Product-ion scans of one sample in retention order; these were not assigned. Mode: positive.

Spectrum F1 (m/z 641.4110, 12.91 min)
- 641.411	100%
- 554.367	16%
- 565.176	6%
- 283.265	5%
- 481.347	5%
- 117.090	5%
- 415.267	4%
- 283.194	4%
- 593.367	4%
- 630.049	4%
- 344.318	3%
- 221.157	3%
- 472.037	3%
- 347.882	3%
- 451.263	3%
- 175.132	3%
- 209.080	3%
- 329.954	3%

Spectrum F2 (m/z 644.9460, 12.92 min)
- 518.379	100%
- 349.261	63%
- 262.227	61%
- 641.397	48%
- 133.084	42%
- 161.116	41%
- 243.156	39%
- 607.287	39%
- 609.494	37%
- 471.285	35%
- 596.361	35%
- 144.079	34%
- 233.185	34%
- 323.207	34%
- 386.747	34%
- 430.285	34%
- 626.383	34%
- 333.200	32%

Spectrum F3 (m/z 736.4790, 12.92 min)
- 736.476	100%
- 179.120	17%
- 542.846	10%
- 429.296	9%
- 528.345	9%
- 621.428	8%
- 447.312	7%
- 145.127	7%
- 139.073	7%
- 654.604	6%
- 322.066	6%
- 460.735	6%
- 696.468	6%
- 363.155	6%
- 463.282	6%
- 469.352	6%
- 577.021	6%
- 657.418	6%

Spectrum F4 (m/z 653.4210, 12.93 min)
- 563.376	100%
- 593.870	84%
- 338.197	82%
- 468.279	82%
- 481.297	73%
- 632.144	73%
- 635.544	67%
- 642.733	67%
- 459.308	65%
- 316.126	64%
- 249.259	62%
- 333.209	60%
- 565.520	60%
- 510.851	58%
- 139.077	56%
- 573.500	56%
- 579.385	53%
- 117.091	51%

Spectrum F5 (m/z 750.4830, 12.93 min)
- 750.493	100%
- 706.474	4%
- 536.309	3%
- 722.494	3%
- 745.822	3%
- 319.272	3%
- 394.046	3%
- 185.089	2%
- 225.135	2%
- 578.371	2%
- 537.473	2%
- 146.090	2%
- 603.905	2%
- 100.119	2%
- 259.093	2%
- 404.250	2%
- 584.239	2%
- 717.436	2%

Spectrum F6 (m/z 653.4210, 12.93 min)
- 653.413	100%
- 415.275	89%
- 427.190	67%
- 496.327	61%
- 444.358	60%
- 550.372	58%
- 390.266	57%
- 441.371	48%
- 491.276	42%
- 625.404	41%
- 502.817	39%
- 117.101	38%
- 295.148	38%
- 175.129	37%
- 256.982	37%
- 342.065	37%
- 220.111	35%
- 330.159	35%

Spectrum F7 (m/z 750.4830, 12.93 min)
- 750.491	100%
- 425.162	3%
- 337.211	3%
- 710.517	3%
- 175.130	3%
- 493.336	2%
- 608.942	2%
- 646.605	2%
- 203.138	2%
- 446.403	2%
- 450.234	2%
- 496.298	2%
- 255.161	2%
- 601.102	2%
- 723.152	2%
- 192.192	2%
- 588.409	2%
- 649.430	2%

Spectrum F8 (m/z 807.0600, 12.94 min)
- 807.057	100%
- 206.149	56%
- 197.124	53%
- 552.295	52%
- 59.056	50%
- 186.128	43%
- 273.184	42%
- 447.295	37%
- 173.118	36%
- 739.550	36%
- 215.145	35%
- 725.481	35%
- 234.178	34%
- 244.161	31%
- 238.148	31%
- 176.031	30%
- 563.369	30%
- 157.103	28%

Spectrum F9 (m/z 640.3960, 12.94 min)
- 87.054	100%
- 215.150	94%
- 239.067	83%
- 257.250	83%
- 59.051	79%
- 218.154	73%
- 613.322	67%
- 539.218	65%
- 255.156	58%
- 558.604	58%
- 229.053	56%
- 196.148	52%
- 355.215	52%
- 487.251	52%
- 523.341	52%
- 119.111	50%
- 205.152	50%
- 368.210	50%

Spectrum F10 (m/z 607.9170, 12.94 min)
- 590.386	100%
- 382.083	60%
- 278.219	57%
- 566.913	55%
- 101.074	52%
- 131.051	52%
- 265.116	52%
- 133.091	49%
- 549.237	49%
- 231.162	48%
- 363.307	45%
- 430.416	45%
- 468.828	45%
- 572.477	45%
- 433.255	43%
- 207.089	42%
- 512.342	42%
- 572.427	40%

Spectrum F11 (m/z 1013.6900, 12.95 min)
- 253.025	100%
- 656.298	92%
- 901.063	38%
- 661.241	36%
- 560.650	35%
- 890.075	33%
- 765.535	30%
- 859.537	29%
- 650.839	28%
- 936.392	27%
- 637.159	26%
- 1009.553	26%
- 510.412	24%
- 681.946	24%
- 686.469	24%
- 812.198	24%
- 970.396	24%
- 994.227	24%

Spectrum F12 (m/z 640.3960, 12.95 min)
- 597.262	100%
- 518.467	66%
- 579.325	60%
- 356.118	54%
- 392.809	50%
- 161.093	49%
- 175.088	49%
- 464.443	49%
- 205.138	44%
- 624.120	44%
- 370.196	41%
- 85.103	40%
- 481.932	40%
- 307.273	38%
- 490.739	38%
- 600.405	38%
- 604.457	38%
- 256.215	37%

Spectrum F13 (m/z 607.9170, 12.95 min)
- 541.165	100%
- 223.146	84%
- 461.305	80%
- 113.054	74%
- 144.103	68%
- 158.120	68%
- 563.425	66%
- 330.194	62%
- 144.075	57%
- 467.799	54%
- 90.062	52%
- 175.137	50%
- 187.116	50%
- 563.392	48%
- 548.491	46%
- 66.044	45%
- 521.297	45%
- 207.066	43%

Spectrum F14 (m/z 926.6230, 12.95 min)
- 926.619	100%
- 844.955	3%
- 349.753	2%
- 920.240	2%
- 881.331	1%
- 912.034	1%
- 489.054	1%
- 910.540	1%
- 788.506	1%
- 863.508	1%
- 528.383	1%
- 576.912	1%
- 759.474	1%
- 737.457	1%
- 739.837	1%
- 735.432	1%
- 909.765	1%
- 610.506	1%

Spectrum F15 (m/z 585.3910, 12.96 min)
- 585.391	100%
- 371.246	53%
- 537.697	53%
- 436.946	42%
- 131.107	41%
- 523.566	37%
- 81.024	29%
- 216.171	27%
- 248.168	26%
- 372.249	25%
- 377.277	25%
- 547.437	24%
- 121.101	24%
- 115.082	23%
- 356.287	22%
- 487.326	22%
- 189.152	21%
- 433.280	21%

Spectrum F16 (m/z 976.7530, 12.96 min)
- 976.752	100%
- 931.708	5%
- 953.718	4%
- 959.073	4%
- 423.221	4%
- 699.434	4%
- 842.597	3%
- 633.174	3%
- 373.322	3%
- 727.441	2%
- 954.536	2%
- 959.212	2%
- 219.118	2%
- 341.339	2%
- 834.044	2%
- 94.073	2%
- 456.170	2%
- 601.052	2%

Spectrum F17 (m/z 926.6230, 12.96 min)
- 926.619	100%
- 921.268	2%
- 759.494	1%
- 117.091	1%
- 368.254	1%
- 799.776	1%
- 572.354	1%
- 175.131	1%
- 922.422	1%
- 656.999	1%
- 684.965	1%
- 545.377	1%
- 610.319	1%
- 351.222	1%
- 737.532	1%
- 117.058	1%
- 207.058	1%
- 736.872	1%

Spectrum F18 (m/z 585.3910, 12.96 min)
- 585.394	100%
- 157.123	24%
- 429.281	23%
- 99.082	19%
- 395.754	19%
- 526.470	19%
- 428.217	15%
- 560.579	15%
- 180.189	14%
- 200.983	14%
- 326.211	12%
- 411.274	12%
- 488.385	12%
- 502.144	12%
- 231.156	11%
- 249.104	11%
- 153.078	11%
- 183.062	11%

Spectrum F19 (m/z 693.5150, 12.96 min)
- 117.095	100%
- 609.442	91%
- 101.123	84%
- 507.865	79%
- 653.469	78%
- 59.051	69%
- 423.233	68%
- 609.471	64%
- 469.255	61%
- 301.071	59%
- 454.113	49%
- 117.090	48%
- 279.220	48%
- 554.419	48%
- 422.759	46%
- 423.208	45%
- 145.121	42%
- 379.142	39%

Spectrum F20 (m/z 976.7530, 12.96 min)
- 976.752	100%
- 117.092	8%
- 959.684	6%
- 909.665	6%
- 177.110	5%
- 265.165	5%
- 964.378	4%
- 128.073	4%
- 949.162	4%
- 936.944	3%
- 104.112	3%
- 665.748	3%
- 765.014	3%
- 932.709	3%
- 896.494	3%
- 217.200	3%
- 591.530	3%
- 910.659	3%

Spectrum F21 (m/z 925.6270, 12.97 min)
- 925.623	100%
- 206.147	2%
- 712.553	1%
- 751.466	1%
- 783.026	1%
- 882.408	1%
- 684.126	1%
- 865.643	1%
- 865.621	1%
- 895.980	1%
- 396.219	1%
- 909.564	1%
- 621.905	1%
- 892.460	1%
- 818.265	1%
- 864.739	1%
- 865.572	1%
- 862.510	1%

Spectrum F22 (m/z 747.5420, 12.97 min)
- 206.154	100%
- 614.722	87%
- 324.231	75%
- 631.562	69%
- 734.466	67%
- 97.066	65%
- 124.049	60%
- 668.927	58%
- 675.911	58%
- 209.180	56%
- 378.943	52%
- 731.539	52%
- 197.113	50%
- 266.172	50%
- 603.397	50%
- 365.109	48%
- 466.651	48%
- 535.471	48%

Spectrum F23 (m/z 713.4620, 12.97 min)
- 713.471	100%
- 695.515	2%
- 670.726	2%
- 297.276	2%
- 334.207	2%
- 546.320	2%
- 237.163	2%
- 540.189	2%
- 670.961	2%
- 471.033	2%
- 674.424	2%
- 516.474	2%
- 579.924	2%
- 103.081	1%
- 671.446	1%
- 708.998	1%
- 390.019	1%
- 517.439	1%

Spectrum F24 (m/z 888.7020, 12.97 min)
- 888.699	100%
- 133.089	8%
- 623.279	5%
- 117.089	4%
- 861.048	3%
- 843.231	3%
- 175.135	3%
- 89.061	3%
- 99.087	3%
- 847.538	3%
- 170.133	3%
- 760.277	3%
- 297.313	3%
- 843.639	3%
- 817.616	2%
- 692.588	2%
- 177.113	2%
- 309.178	2%

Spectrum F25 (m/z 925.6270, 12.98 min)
- 925.625	100%
- 890.616	3%
- 424.253	2%
- 649.741	2%
- 649.530	2%
- 362.741	1%
- 807.447	1%
- 777.462	1%
- 909.737	1%
- 895.464	1%
- 846.501	1%
- 776.918	1%
- 325.706	1%
- 246.131	1%
- 779.497	1%
- 822.387	1%
- 908.047	1%
- 453.272	1%

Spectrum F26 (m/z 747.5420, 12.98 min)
- 517.465	100%
- 302.718	76%
- 713.463	72%
- 115.077	58%
- 101.063	54%
- 553.739	51%
- 412.158	49%
- 451.325	45%
- 439.147	42%
- 671.443	42%
- 131.068	36%
- 207.140	35%
- 389.255	34%
- 606.345	34%
- 393.210	32%
- 548.395	32%
- 367.408	30%
- 552.411	30%

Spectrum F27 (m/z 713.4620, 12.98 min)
- 713.455	100%
- 625.767	11%
- 395.366	6%
- 670.943	6%
- 516.475	5%
- 671.451	4%
- 534.499	4%
- 361.225	4%
- 516.448	3%
- 678.939	3%
- 305.049	3%
- 222.151	3%
- 534.485	3%
- 697.789	3%
- 241.905	3%
- 447.292	3%
- 179.146	3%
- 173.138	2%

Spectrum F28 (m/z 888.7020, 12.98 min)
- 888.701	100%
- 844.629	10%
- 843.652	6%
- 429.408	5%
- 133.086	5%
- 89.070	4%
- 875.489	4%
- 89.057	4%
- 498.732	4%
- 253.290	3%
- 843.623	3%
- 90.065	3%
- 341.332	3%
- 835.784	3%
- 177.125	3%
- 584.497	3%
- 532.374	2%
- 480.987	2%

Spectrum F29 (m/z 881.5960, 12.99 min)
- 881.592	100%
- 616.414	3%
- 826.524	3%
- 659.776	2%
- 572.005	2%
- 440.083	2%
- 836.597	1%
- 804.006	1%
- 640.657	1%
- 805.792	1%
- 590.208	1%
- 271.804	1%
- 277.230	1%
- 186.120	1%
- 485.333	1%
- 503.475	1%
- 836.515	1%
- 747.241	1%

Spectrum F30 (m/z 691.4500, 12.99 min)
- 691.460	100%
- 604.893	5%
- 214.152	3%
- 173.123	1%
- 297.288	1%
- 371.234	1%
- 423.205	1%
- 659.595	1%
- 368.186	1%
- 531.822	1%
- 579.685	1%
- 200.109	1%
- 244.169	1%
- 559.499	1%
- 211.154	1%
- 397.226	1%
- 616.519	1%
- 506.372	1%

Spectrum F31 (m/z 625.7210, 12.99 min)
- 519.352	100%
- 117.965	82%
- 404.253	82%
- 237.089	71%
- 177.027	63%
- 155.112	55%
- 581.297	54%
- 293.211	51%
- 581.426	51%
- 60.058	49%
- 212.182	49%
- 136.075	43%
- 568.263	43%
- 457.337	38%
- 152.113	37%
- 265.917	37%
- 545.375	37%
- 389.829	35%

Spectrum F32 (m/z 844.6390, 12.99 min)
- 799.615	100%
- 117.094	66%
- 639.335	63%
- 543.119	61%
- 177.119	58%
- 386.372	48%
- 609.240	47%
- 797.481	47%
- 385.381	46%
- 525.025	46%
- 57.072	44%
- 182.199	43%
- 544.823	43%
- 189.137	42%
- 283.178	41%
- 226.125	38%
- 658.405	35%
- 341.355	34%

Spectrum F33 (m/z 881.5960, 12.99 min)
- 881.602	100%
- 671.553	2%
- 304.221	2%
- 508.093	2%
- 850.371	2%
- 665.411	2%
- 177.108	1%
- 319.718	1%
- 814.563	1%
- 861.052	1%
- 796.470	1%
- 367.192	1%
- 103.024	1%
- 625.382	1%
- 658.349	1%
- 634.660	1%
- 865.872	1%
- 407.224	1%

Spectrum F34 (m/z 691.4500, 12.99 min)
- 223.814	100%
- 617.414	87%
- 446.933	66%
- 395.078	56%
- 117.094	51%
- 101.057	49%
- 166.081	47%
- 339.177	47%
- 297.287	43%
- 337.279	41%
- 391.118	41%
- 579.418	40%
- 509.350	39%
- 621.445	39%
- 210.128	37%
- 212.096	36%
- 373.238	36%
- 373.451	36%

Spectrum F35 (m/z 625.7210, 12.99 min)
- 117.099	100%
- 397.243	82%
- 201.131	80%
- 237.039	77%
- 328.340	70%
- 521.311	67%
- 153.093	63%
- 306.216	63%
- 564.826	63%
- 570.318	63%
- 352.206	60%
- 469.872	58%
- 582.348	58%
- 587.345	58%
- 109.101	55%
- 545.507	55%
- 579.551	55%
- 187.155	53%

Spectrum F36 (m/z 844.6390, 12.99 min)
- 133.088	100%
- 365.295	41%
- 799.615	36%
- 353.236	32%
- 799.593	30%
- 800.637	29%
- 800.603	27%
- 696.940	26%
- 715.754	26%
- 264.157	25%
- 733.781	24%
- 554.885	22%
- 177.109	21%
- 672.476	20%
- 111.122	18%
- 195.216	18%
- 341.345	17%
- 787.511	17%

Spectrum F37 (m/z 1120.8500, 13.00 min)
- 157.124	100%
- 273.222	33%
- 215.168	21%
- 528.624	12%
- 215.156	12%
- 115.076	12%
- 624.398	10%
- 99.082	10%
- 217.184	10%
- 273.199	9%
- 465.353	7%
- 1051.681	7%
- 331.246	7%
- 988.849	7%
- 1032.942	7%
- 316.873	6%
- 233.179	6%
- 669.253	6%

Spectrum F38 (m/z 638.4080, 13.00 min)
- 484.810	100%
- 561.361	56%
- 618.982	55%
- 458.810	51%
- 603.467	45%
- 197.038	42%
- 133.084	39%
- 301.293	36%
- 568.393	34%
- 622.413	34%
- 553.315	33%
- 317.051	29%
- 611.393	29%
- 622.385	29%
- 447.346	25%
- 449.303	25%
- 620.071	25%
- 117.086	24%

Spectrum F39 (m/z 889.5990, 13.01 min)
- 889.590	100%
- 739.567	4%
- 459.383	4%
- 221.086	4%
- 117.096	3%
- 807.508	3%
- 767.728	3%
- 869.604	3%
- 682.110	3%
- 423.300	2%
- 103.076	2%
- 605.171	2%
- 702.545	2%
- 572.957	2%
- 692.464	2%
- 111.115	2%
- 669.410	2%
- 332.712	2%

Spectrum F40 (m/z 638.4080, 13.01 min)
- 571.872	100%
- 638.409	95%
- 371.015	66%
- 191.129	48%
- 140.971	45%
- 333.113	44%
- 424.273	40%
- 210.128	38%
- 611.475	34%
- 177.090	31%
- 505.329	31%
- 561.364	30%
- 521.952	29%
- 525.359	29%
- 615.745	28%
- 621.276	28%
- 175.133	27%
- 377.322	27%

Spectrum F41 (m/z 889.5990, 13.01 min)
- 889.602	100%
- 623.457	8%
- 131.113	6%
- 248.177	4%
- 737.977	4%
- 820.109	4%
- 880.887	4%
- 349.262	4%
- 554.421	3%
- 271.147	3%
- 282.167	3%
- 874.683	3%
- 417.355	3%
- 861.568	3%
- 872.242	3%
- 327.259	3%
- 860.012	3%
- 867.327	3%

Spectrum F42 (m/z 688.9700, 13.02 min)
- 265.113	100%
- 207.147	80%
- 117.088	77%
- 549.493	77%
- 688.963	77%
- 175.137	75%
- 157.119	69%
- 177.114	66%
- 273.206	63%
- 276.251	63%
- 279.234	58%
- 330.210	55%
- 337.718	55%
- 411.283	55%
- 507.447	51%
- 677.918	51%
- 253.174	49%
- 157.129	48%

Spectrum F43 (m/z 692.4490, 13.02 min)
- 233.171	100%
- 375.234	78%
- 450.251	76%
- 517.276	70%
- 568.443	70%
- 569.510	69%
- 209.080	67%
- 463.302	67%
- 607.893	67%
- 384.354	65%
- 614.400	59%
- 147.112	54%
- 93.069	52%
- 350.212	52%
- 246.149	48%
- 613.493	48%
- 169.021	46%
- 417.270	46%

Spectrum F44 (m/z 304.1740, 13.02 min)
- 290.093	100%
- 93.065	77%
- 289.178	76%
- 235.136	60%
- 297.024	51%
- 130.030	47%
- 174.066	45%
- 174.124	45%
- 219.108	45%
- 274.159	45%
- 222.120	43%
- 174.045	40%
- 221.115	40%
- 143.076	34%

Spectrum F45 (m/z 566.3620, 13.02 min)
- 390.209	100%
- 442.792	79%
- 526.093	79%
- 252.234	75%
- 525.842	60%
- 501.401	58%
- 525.234	58%
- 532.672	56%
- 183.102	54%
- 530.413	54%
- 442.824	52%
- 423.204	50%
- 481.289	48%
- 512.036	48%
- 187.079	46%
- 389.137	46%
- 424.220	46%
- 480.322	46%

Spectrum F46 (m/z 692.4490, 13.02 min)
- 586.386	100%
- 557.338	94%
- 175.133	54%
- 233.172	52%
- 551.310	43%
- 651.656	43%
- 231.154	42%
- 562.189	42%
- 561.136	40%
- 357.745	39%
- 526.414	39%
- 535.318	39%
- 542.470	39%
- 367.280	36%
- 646.337	36%
- 274.182	35%
- 629.390	35%
- 89.062	33%

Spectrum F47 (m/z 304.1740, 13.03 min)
- 247.139	100%
- 180.181	98%
- 173.080	63%
- 149.057	62%
- 246.186	56%
- 71.067	48%
- 91.056	48%
- 150.039	46%
- 240.162	44%
- 107.048	40%
- 247.059	40%
- 286.265	40%
- 121.107	38%
- 137.041	38%
- 160.115	38%
- 193.129	38%
- 218.084	38%
- 119.092	37%

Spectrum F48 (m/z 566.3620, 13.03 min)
- 351.260	100%
- 165.098	74%
- 451.252	70%
- 503.444	59%
- 145.130	58%
- 443.821	48%
- 525.378	42%
- 81.075	39%
- 525.419	39%
- 236.154	38%
- 430.306	38%
- 443.802	38%
- 525.398	38%
- 198.965	36%
- 254.216	36%
- 319.303	35%
- 288.165	33%
- 331.072	33%

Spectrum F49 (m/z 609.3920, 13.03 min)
- 118.095	100%
- 609.398	100%
- 599.922	90%
- 465.094	79%
- 527.830	79%
- 579.022	75%
- 575.380	72%
- 381.718	68%
- 563.385	60%
- 480.432	56%
- 172.105	51%
- 360.204	49%
- 565.364	49%
- 581.360	47%
- 576.388	46%
- 97.102	44%
- 126.131	44%
- 186.121	44%

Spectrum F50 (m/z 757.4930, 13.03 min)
- 757.503	100%
- 658.433	6%
- 136.102	4%
- 532.496	3%
- 728.806	3%
- 712.574	2%
- 177.117	2%
- 184.077	2%
- 699.371	2%
- 204.155	2%
- 279.241	2%
- 689.524	2%
- 713.538	2%
- 347.233	2%
- 627.682	2%
- 645.567	1%
- 468.210	1%
- 177.109	1%

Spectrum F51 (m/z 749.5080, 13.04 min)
- 749.518	100%
- 389.266	3%
- 107.090	2%
- 100.110	2%
- 721.502	2%
- 699.983	2%
- 721.642	2%
- 586.042	2%
- 549.565	2%
- 639.466	2%
- 634.843	2%
- 665.427	2%
- 649.424	2%
- 377.226	2%
- 707.451	1%
- 624.052	1%
- 713.703	1%
- 731.501	1%

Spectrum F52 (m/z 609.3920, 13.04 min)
- 326.125	100%
- 539.373	88%
- 367.308	73%
- 447.303	67%
- 206.137	64%
- 509.281	63%
- 324.187	62%
- 117.098	59%
- 210.192	58%
- 419.258	58%
- 605.380	53%
- 469.787	48%
- 221.092	43%
- 408.045	42%
- 188.086	41%
- 574.883	39%
- 581.727	39%
- 582.051	38%

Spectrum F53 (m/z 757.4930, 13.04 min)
- 757.497	100%
- 712.563	3%
- 133.089	3%
- 359.194	3%
- 392.804	2%
- 754.687	2%
- 429.209	2%
- 593.705	2%
- 133.079	2%
- 632.398	2%
- 118.100	2%
- 115.085	2%
- 648.488	2%
- 305.182	2%
- 596.047	2%
- 213.143	2%
- 699.958	2%
- 226.117	1%

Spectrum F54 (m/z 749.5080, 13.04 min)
- 749.516	100%
- 210.148	8%
- 697.534	5%
- 244.168	4%
- 522.412	4%
- 277.168	3%
- 252.198	3%
- 341.191	3%
- 410.221	3%
- 100.116	3%
- 261.155	3%
- 664.411	2%
- 735.656	2%
- 362.267	2%
- 745.465	2%
- 371.103	2%
- 575.532	2%
- 238.096	2%

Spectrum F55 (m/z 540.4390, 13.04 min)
- 138.091	100%
- 156.102	91%
- 133.088	50%
- 522.459	36%
- 175.136	36%
- 88.085	30%
- 174.109	29%
- 177.120	28%
- 327.207	26%
- 209.164	26%
- 83.088	25%
- 505.446	24%
- 154.085	21%
- 320.132	21%
- 312.291	18%
- 147.123	17%
- 423.215	17%
- 486.441	17%

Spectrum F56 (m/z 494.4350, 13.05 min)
- 376.357	100%
- 477.339	19%
- 100.111	17%
- 132.082	17%
- 137.134	16%
- 211.176	12%
- 181.179	12%
- 255.084	9%
- 208.202	9%
- 364.309	8%
- 377.365	8%
- 281.141	8%
- 293.039	7%
- 185.098	7%
- 433.182	7%
- 302.297	7%
- 477.427	7%
- 396.346	6%

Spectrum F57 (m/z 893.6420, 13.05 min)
- 860.574	100%
- 339.723	60%
- 662.466	58%
- 173.124	47%
- 117.092	42%
- 145.093	42%
- 369.248	27%
- 670.963	27%
- 563.402	26%
- 187.123	25%
- 287.186	25%
- 739.448	25%
- 101.059	24%
- 221.126	24%
- 331.220	23%
- 608.388	22%
- 161.177	21%
- 217.131	21%

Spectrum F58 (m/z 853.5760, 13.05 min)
- 853.580	100%
- 175.131	7%
- 466.345	6%
- 800.136	4%
- 576.683	4%
- 816.540	4%
- 498.667	4%
- 585.433	4%
- 587.400	3%
- 295.182	3%
- 685.305	3%
- 291.217	3%
- 557.327	3%
- 614.869	3%
- 779.521	3%
- 389.287	3%
- 835.702	3%
- 592.211	2%

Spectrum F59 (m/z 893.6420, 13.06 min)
- 893.650	100%
- 302.209	6%
- 861.067	4%
- 857.512	4%
- 824.029	3%
- 860.578	3%
- 860.542	3%
- 214.139	3%
- 699.121	3%
- 494.248	3%
- 694.322	2%
- 632.819	2%
- 647.446	2%
- 144.081	2%
- 547.411	2%
- 651.410	2%
- 793.540	2%
- 578.505	2%

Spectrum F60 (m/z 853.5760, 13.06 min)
- 773.931	100%
- 796.335	61%
- 210.124	58%
- 224.140	58%
- 713.467	51%
- 309.231	42%
- 543.285	42%
- 552.641	40%
- 579.441	39%
- 790.591	36%
- 235.172	31%
- 329.124	31%
- 439.284	31%
- 616.734	31%
- 718.535	31%
- 190.163	30%
- 547.931	30%
- 561.285	30%

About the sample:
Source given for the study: cover crops
Preparation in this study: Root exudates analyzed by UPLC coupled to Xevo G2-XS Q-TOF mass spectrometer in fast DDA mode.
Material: root exudate
Title: CoverCrop RootExudates LCMS/MS DDA
